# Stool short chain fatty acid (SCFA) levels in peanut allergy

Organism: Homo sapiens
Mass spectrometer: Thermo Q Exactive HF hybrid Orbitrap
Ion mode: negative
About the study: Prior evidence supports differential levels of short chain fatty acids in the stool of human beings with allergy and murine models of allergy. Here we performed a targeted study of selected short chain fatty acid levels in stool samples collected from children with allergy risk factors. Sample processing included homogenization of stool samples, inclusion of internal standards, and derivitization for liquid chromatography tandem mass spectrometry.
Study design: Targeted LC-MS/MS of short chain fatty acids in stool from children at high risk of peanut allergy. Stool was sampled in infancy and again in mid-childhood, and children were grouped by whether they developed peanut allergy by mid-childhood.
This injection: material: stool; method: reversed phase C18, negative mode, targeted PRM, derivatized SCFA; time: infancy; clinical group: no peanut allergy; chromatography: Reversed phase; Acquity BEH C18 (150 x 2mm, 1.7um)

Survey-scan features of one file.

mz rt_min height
387.1147 7.98 4.0e3
318.8751 7.98 5.5e3
489.8713 7.99 4.4e3
356.8880 7.99 4.3e3
221.0759 8.00 7.1e3
157.8715 8.00 6.5e3
334.0659 8.00 5.0e3
193.9262 8.00 4.8e3
181.0162 8.00 4.0e3
254.9056 8.00 4.7e3
261.8511 8.01 1.7e4
150.9459 8.01 5.2e3
193.9317 8.01 4.8e3
377.8440 8.01 4.7e3
255.8222 8.01 4.1e3
326.1878 8.01 7.0e3
241.9135 8.02 4.2e3
325.8623 8.02 1.0e4
235.9910 8.02 9.0e3
181.0160 8.02 5.0e3
438.8741 8.02 4.9e3
369.8611 8.02 4.9e3
299.0960 8.02 4.1e3
218.9700 8.02 4.1e3
189.9205 8.03 7.1e3
162.0300 8.03 4.4e3
444.1277 8.03 2.7e4
159.1018 8.03 6.8e3
229.1320 8.04 1.9e4
235.8616 8.04 9.5e3
309.8566 8.04 8.1e3
184.8950 8.04 4.2e3
343.1586 8.05 2.3e4
250.8874 8.05 1.1e4
234.7612 8.05 1.0e4
317.9514 8.06 1.1e4
365.1405 8.06 5.8e3
338.9883 8.06 2.6e4
313.1235 8.06 1.7e4
368.0346 8.07 1.4e4
